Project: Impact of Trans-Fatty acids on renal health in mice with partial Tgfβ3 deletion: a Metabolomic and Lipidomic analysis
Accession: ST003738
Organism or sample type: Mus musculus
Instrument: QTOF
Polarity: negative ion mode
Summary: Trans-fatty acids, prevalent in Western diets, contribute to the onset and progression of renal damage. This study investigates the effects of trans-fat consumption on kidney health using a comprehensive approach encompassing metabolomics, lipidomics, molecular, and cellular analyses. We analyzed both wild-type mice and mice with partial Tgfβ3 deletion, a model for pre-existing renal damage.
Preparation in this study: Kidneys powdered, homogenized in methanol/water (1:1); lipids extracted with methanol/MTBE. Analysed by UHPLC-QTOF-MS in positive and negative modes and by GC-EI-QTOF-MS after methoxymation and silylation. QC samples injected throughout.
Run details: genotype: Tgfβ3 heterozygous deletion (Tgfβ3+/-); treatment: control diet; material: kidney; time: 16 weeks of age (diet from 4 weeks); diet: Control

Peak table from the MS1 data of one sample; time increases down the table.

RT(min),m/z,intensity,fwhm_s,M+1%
26.25,532.017,9.8e2,19,-
26.25,134.960,8.8e2,7,-
26.27,163.978,9.3e2,39,-
26.27,375.951,9.2e2,10,-
26.28,327.184,9.5e2,16,-
26.28,926.948,9.2e2,33,-
26.30,180.905,1.8e3,11,-
26.30,296.990,1.1e3,59,-
26.30,250.941,9.0e2,7,-
26.32,188.947,1.3e3,25,-
26.32,643.849,9.1e2,13,-
26.32,654.978,9.1e2,44,-
26.33,180.900,1.6e3,9,-
26.33,238.933,1.1e3,6,-
26.35,143.939,9.9e2,13,-
26.35,227.967,9.3e2,29,-
26.35,174.908,8.7e2,13,-
26.37,272.958,1.0e3,15,-
26.37,462.973,1.0e3,89,-
26.37,229.916,9.3e2,50,-
26.38,269.131,1.3e3,354,-
26.38,174.997,9.7e2,26,-
26.38,756.957,9.3e2,168,-
26.40,180.914,1.4e3,9,-
26.40,235.999,1.4e3,504,-
26.40,322.888,1.3e3,14,-
26.40,104.955,1.2e3,18,-
26.42,341.109,1.6e3,334,-
26.42,148.917,9.5e2,32,-
26.42,656.964,9.4e2,13,-
26.43,324.886,1.1e3,39,-
26.43,228.964,1.0e3,98,-
26.43,854.827,8.9e2,13,-
26.45,203.942,1.2e3,22,-
26.45,424.984,9.5e2,24,-
26.45,304.983,9.0e2,9,-
26.47,160.985,2.7e3,31,-
26.48,99.945,1.2e3,20,-
26.48,376.925,8.8e2,10,-
26.48,163.926,8.8e2,28,-
26.48,150.961,8.6e2,19,-
26.50,61.989,2.0e3,274,-
26.53,178.951,1.5e3,33,-
26.55,254.929,1.3e3,67,-
26.55,219.952,9.0e2,37,-
26.55,134.988,8.8e2,31,-
26.57,458.001,1.2e3,41,-
26.57,1140.933,8.5e2,17,-
26.58,204.955,1.3e3,8,-
26.58,172.867,9.3e2,49,-
26.58,299.934,8.9e2,10,-
26.60,160.977,2.5e3,23,-
26.60,165.938,1.0e3,22,-
26.62,180.913,1.4e3,9,-
26.62,254.934,1.1e3,6,-
26.62,424.912,9.6e2,64,-
26.62,328.955,8.7e2,10,-
26.63,180.900,2.0e3,9,-
26.63,98.939,1.9e3,644,-
26.63,188.947,1.0e3,4,-
26.63,89.025,9.0e2,12,-
26.67,177.957,1.9e3,599,-
26.67,110.982,1.9e3,4,-
26.67,333.136,9.0e2,13,-
26.68,788.943,3.4e3,519,-
26.68,204.982,2.7e3,874,-
26.68,638.954,2.5e3,463,-
26.68,147.940,1.4e3,52,-
26.68,397.227,8.8e2,18,-
26.68,272.961,8.6e2,18,-
26.70,688.950,3.0e3,479,-
26.70,165.979,1.1e3,127,-
26.72,160.842,1.6e3,158,-
26.72,143.937,1.2e3,91,-
26.72,322.893,1.1e3,26,-
26.72,118.943,8.7e2,29,-
26.73,178.978,1.2e3,32,-
26.75,175.962,2.4e3,485,-
26.75,174.997,9.5e2,6,-
26.75,104.996,8.6e2,15,-
26.77,160.988,2.8e3,23,-
26.77,356.924,1.0e3,73,-
26.77,304.983,9.7e2,26,-
26.80,507.874,9.0e2,38,-
26.82,92.902,1.1e3,18,-
26.83,246.937,1.0e3,48,-
26.83,233.931,8.8e2,22,-
26.83,646.971,8.7e2,51,-
26.85,99.945,1.5e3,18,-
26.87,128.878,2.1e3,494,-
26.87,233.945,9.4e2,18,-
26.88,187.942,1.5e3,713,-
26.88,163.978,9.7e2,9,-
26.90,180.899,1.9e3,18,-
26.90,180.913,1.6e3,24,-
26.92,147.963,1.4e3,113,-
26.92,93.035,1.3e3,12,-
26.92,308.909,9.7e2,12,-
26.92,270.980,9.5e2,8,-
26.92,199.900,8.6e2,6,-
26.93,856.951,1.0e3,208,-
26.93,460.985,9.0e2,25,-
26.93,291.885,8.8e2,16,-
26.93,157.931,8.6e2,35,-
26.93,643.850,8.6e2,44,-
26.95,93.910,2.6e3,486,-
26.95,129.867,1.4e3,138,-
26.95,188.946,1.3e3,30,-
26.95,225.898,1.1e3,157,-
26.95,1024.940,1.1e3,60,-
26.95,260.915,9.1e2,42,-
26.97,136.910,3.2e3,564,-
26.97,138.907,1.4e3,160,-
26.97,710.968,8.6e2,14,-
27.00,176.909,1.2e3,308,-
27.00,174.908,1.1e3,9,-
27.00,213.915,9.7e2,73,-
27.00,147.011,9.7e2,100,-
27.00,89.025,8.6e2,22,-
27.02,203.942,1.3e3,44,-
27.02,174.997,8.9e2,5,-
27.03,104.958,1.2e3,50,-
27.03,170.911,8.6e2,8,-
27.05,306.915,1.1e3,9,-
27.07,474.977,1.2e3,306,-
27.08,94.919,1.3e3,32,-
27.08,123.005,8.7e2,17,-
27.10,105.014,9.5e2,56,-
27.10,217.953,9.1e2,68,-
27.10,227.967,8.6e2,8,-
27.12,180.907,1.8e3,13,-
27.12,104.996,8.6e2,43,-
27.13,806.978,9.5e2,14,-
27.13,170.943,8.9e2,9,-
27.17,538.961,1.7e3,415,-
27.17,337.205,1.3e3,446,-
27.17,324.886,1.0e3,18,-
27.17,238.932,9.8e2,19,-
27.17,473.289,9.3e2,15,-
27.20,152.901,1.1e3,115,-
27.20,473.284,1.0e3,60,-
27.22,128.933,1.3e3,93,-
27.22,151.896,1.1e3,77,-
27.22,592.836,1.1e3,532,-
27.22,174.996,9.2e2,34,-
27.22,792.857,9.0e2,103,-
27.22,640.965,8.5e2,10,-
27.23,411.880,9.9e2,103,-
27.25,220.979,1.7e3,204,-
27.25,94.981,9.3e2,43,-
27.27,398.886,1.4e3,238,-
27.27,94.919,1.1e3,6,-
27.27,308.908,1.0e3,61,-
27.27,397.227,9.1e2,38,-
27.28,178.977,1.2e3,12,-
27.28,322.892,1.1e3,19,-
27.30,99.945,1.6e3,56,-
27.30,180.913,1.6e3,16,-
27.32,160.977,2.8e3,42,-
27.33,180.900,1.9e3,16,-
27.35,160.989,2.6e3,42,-
27.35,174.909,9.8e2,9,-
27.37,163.978,9.9e2,88,-
27.37,303.913,9.2e2,21,-
27.38,293.986,9.1e2,20,-
27.40,131.969,1.1e3,32,-
27.40,411.880,9.1e2,20,-
27.42,123.005,9.9e2,6,-
27.43,94.919,1.2e3,7,-
27.47,262.912,8.5e2,21,-
27.48,165.041,9.2e2,11,-
27.48,626.969,9.1e2,46,-
27.48,305.917,8.7e2,48,-
27.48,324.890,8.7e2,13,-
27.50,806.975,1.0e3,21,-
27.50,139.006,9.9e2,27,-
27.50,147.940,9.7e2,49,-
27.50,104.958,9.6e2,9,-
27.52,219.967,1.0e3,75,-
27.52,427.859,8.7e2,18,-
27.52,1052.940,8.6e2,23,-
27.55,488.966,1.1e3,283,-
27.55,1138.921,9.1e2,180,-
27.57,188.944,9.4e2,7,-
27.58,322.888,1.2e3,15,-
27.58,93.035,1.0e3,38,-
27.58,178.992,8.5e2,15,-
27.60,172.868,1.1e3,131,-
27.62,296.990,9.9e2,85,-
27.63,188.948,1.3e3,16,-
27.63,578.967,8.8e2,35,-
27.65,163.926,1.1e3,65,-
27.65,678.961,8.6e2,35,-
27.67,566.903,9.0e2,37,-
27.68,324.886,1.2e3,29,-
27.68,1024.936,1.1e3,38,-
27.68,165.041,1.0e3,23,-
27.72,122.932,1.6e3,475,-
27.72,94.920,1.4e3,40,-
27.72,272.960,1.1e3,110,-
27.72,263.869,8.9e2,27,-
27.73,213.015,9.1e2,34,-
27.77,104.955,1.0e3,7,-
27.77,123.005,9.6e2,8,-
27.78,512.974,9.0e2,12,-
27.80,248.900,9.0e2,17,-
27.83,139.892,1.2e3,306,-
27.85,135.903,3.1e3,492,-
27.85,165.938,8.7e2,18,-
27.87,94.981,1.1e3,24,-
27.88,180.915,1.7e3,29,-
27.90,188.944,1.2e3,9,-
27.90,236.929,9.2e2,88,-
27.90,219.967,9.1e2,16,-
27.92,374.955,9.8e2,59,-
27.92,104.959,9.0e2,14,-
27.95,488.827,8.5e2,8,-
27.97,178.952,1.4e3,89,-
28.00,263.871,1.0e3,20,-
28.00,492.897,9.0e2,13,-
28.00,291.885,8.6e2,34,-
28.02,204.956,1.2e3,42,-
28.03,180.909,1.8e3,15,-
28.03,138.907,1.0e3,22,-
28.05,180.899,1.8e3,29,-
28.05,227.967,9.8e2,86,-
28.05,255.009,9.3e2,24,-
28.05,238.934,8.9e2,30,-
28.07,68.996,1.5e3,68,-
28.08,574.970,9.0e2,19,-
28.13,139.007,8.7e2,19,-
28.15,371.901,1.1e3,233,-
28.15,104.955,1.0e3,11,-
28.15,379.156,9.1e2,74,-
28.17,674.963,1.0e3,12,-
28.20,265.971,8.6e2,27,-
28.22,203.941,9.4e2,44,-
28.23,94.920,1.0e3,23,-
28.28,324.886,1.2e3,72,-
28.28,228.964,1.0e3,86,-
28.30,95.952,1.3e3,33,-
28.30,374.955,1.0e3,61,-
28.30,1024.943,1.0e3,45,-
28.32,180.900,1.9e3,7,-
28.32,322.892,1.1e3,28,-
28.33,166.924,1.4e3,445,-
28.33,178.978,1.1e3,12,-
28.35,118.980,1.4e3,198,-
28.35,188.944,9.7e2,9,-
28.37,294.990,1.6e3,91,-
28.37,180.915,1.5e3,15,-
28.37,94.981,9.9e2,65,-
28.37,425.910,8.7e2,13,-
28.38,246.939,1.0e3,7,-
28.40,213.016,9.9e2,28,-
28.42,219.967,9.3e2,22,-
28.42,704.975,8.6e2,28,-
28.43,188.932,1.0e3,12,-
28.43,118.943,8.8e2,22,-
28.48,134.988,1.2e3,30,-
28.48,254.987,8.7e2,43,-
28.52,165.041,1.0e3,51,-
28.53,114.949,1.2e3,154,-
28.53,660.971,9.0e2,13,-
28.55,254.933,1.7e3,106,-
28.55,188.948,1.3e3,40,-
28.55,291.885,1.0e3,50,-
28.55,263.870,9.7e2,14,-
28.57,588.957,2.0e3,448,-
28.58,221.025,9.9e2,9,-
28.58,236.929,8.7e2,21,-
28.60,217.952,9.0e2,83,-
28.62,94.918,1.1e3,14,-
28.62,303.913,9.9e2,73,-
28.62,422.971,8.6e2,25,-
28.63,207.919,9.7e2,12,-
28.63,238.933,9.6e2,20,-
28.63,137.899,9.3e2,19,-
28.65,180.907,1.9e3,13,-
28.65,99.945,1.7e3,92,-
28.65,138.907,1.2e3,220,-
28.65,839.942,9.5e2,308,-
28.65,574.968,9.0e2,39,-
28.67,160.977,3.0e3,71,-
28.67,628.964,9.4e2,144,-
28.68,411.880,1.2e3,83,-
28.68,89.025,8.8e2,9,-
28.70,146.961,2.2e3,11,-
28.72,105.014,1.1e3,87,-
28.72,147.011,9.2e2,32,-
28.73,322.894,9.8e2,7,-
28.73,674.958,9.5e2,47,-
28.75,254.930,1.2e3,7,-
28.77,306.917,1.3e3,175,-
28.77,1024.940,9.6e2,17,-
28.77,221.025,9.1e2,11,-
28.77,93.035,9.0e2,18,-
28.78,188.947,1.1e3,35,-
28.80,178.951,1.3e3,33,-
28.80,204.956,1.2e3,8,-
28.80,104.996,9.5e2,19,-
28.82,178.977,1.2e3,9,-
28.82,178.954,1.2e3,18,-
28.82,151.895,9.4e2,26,-
28.85,176.909,1.1e3,93,-
28.85,427.859,8.8e2,16,-
28.87,265.971,9.4e2,19,-
28.87,119.946,9.1e2,33,-
28.88,462.972,9.4e2,71,-
28.88,598.847,8.9e2,11,-
28.88,796.796,8.8e2,32,-
28.90,322.888,1.1e3,26,-
28.92,180.908,1.8e3,9,-
28.93,213.015,9.5e2,23,-
28.93,792.856,8.8e2,44,-
28.95,174.878,1.4e3,704,-
28.95,152.900,1.0e3,46,-
28.95,213.915,9.5e2,88,-
28.95,473.285,9.1e2,112,-
28.97,204.956,1.1e3,9,-
28.97,104.957,1.0e3,6,-
28.98,90.905,1.6e3,48,-
28.98,488.830,1.1e3,176,-
28.98,163.926,1.1e3,108,-
28.98,333.136,8.5e2,20,-
29.00,180.900,2.0e3,21,-
29.00,180.914,1.7e3,19,-
29.00,1024.945,1.0e3,17,-
29.00,228.964,1.0e3,71,-
29.02,352.855,3.1e3,717,-
29.03,131.969,1.2e3,107,-
29.03,704.979,9.1e2,6,-
29.05,220.980,1.3e3,5,-
29.05,203.941,9.9e2,48,-
29.07,134.988,8.8e2,31,-
29.08,94.919,1.4e3,55,-
29.08,324.886,1.2e3,114,-
29.10,272.959,1.1e3,36,-
29.10,236.929,9.8e2,33,-
29.10,257.922,8.6e2,10,-
29.12,219.966,9.3e2,35,-
29.12,151.896,8.9e2,18,-
29.13,443.830,1.3e3,697,-
29.13,379.156,9.4e2,34,-
29.17,147.963,1.5e3,203,-
29.17,324.888,1.1e3,6,-
29.17,216.937,8.7e2,18,-
29.17,460.858,8.6e2,10,-
29.20,104.956,1.0e3,10,-
29.22,139.891,1.2e3,106,-
29.22,248.901,9.0e2,5,-
29.22,147.011,9.0e2,22,-
29.22,96.939,8.9e2,16,-
29.23,372.901,1.6e3,528,-
29.23,406.862,1.3e3,668,-
29.25,147.940,1.2e3,83,-
29.28,522.967,1.1e3,57,-
29.28,222.950,1.1e3,31,-
29.28,305.918,9.4e2,46,-
29.30,143.937,1.2e3,102,-
29.30,182.898,9.8e2,241,-
29.30,574.969,8.5e2,17,-
29.35,1050.938,1.1e3,613,-
29.37,374.956,1.2e3,13,-
29.37,296.990,1.1e3,107,-
29.37,93.035,9.2e2,52,-
29.38,178.977,1.3e3,27,-
29.38,231.931,1.2e3,165,-
29.38,130.888,1.1e3,15,-
29.40,356.924,8.7e2,74,-
29.42,134.961,9.0e2,74,-
29.42,260.916,8.9e2,9,-
29.42,981.939,8.9e2,222,-
29.42,421.842,8.7e2,78,-
29.43,596.005,9.5e2,40,-
29.43,780.822,9.5e2,427,-
29.45,262.912,9.4e2,34,-
29.45,227.968,9.3e2,55,-
29.45,327.185,8.9e2,47,-
29.47,118.980,1.6e3,170,-
29.47,297.901,1.0e3,128,-
29.48,254.986,1.0e3,68,-
29.50,430.928,9.7e2,279,-
29.52,160.989,3.3e3,104,-
29.52,154.992,1.4e3,63,-
29.53,355.029,1.9e3,187,-
29.53,263.870,9.4e2,63,-
29.53,165.938,9.4e2,12,-
29.53,174.997,8.9e2,10,-
29.53,248.902,8.6e2,62,-
29.55,160.976,2.5e3,28,-
29.55,116.986,1.9e3,176,-
29.57,1038.926,2.3e3,317,-
29.57,806.976,1.1e3,149,-
29.58,370.002,1.0e3,235,-
29.58,157.931,9.2e2,9,-
29.60,374.954,1.2e3,46,-
29.60,372.973,8.6e2,12,-
29.62,290.936,1.1e3,81,-
29.62,522.969,1.0e3,27,-
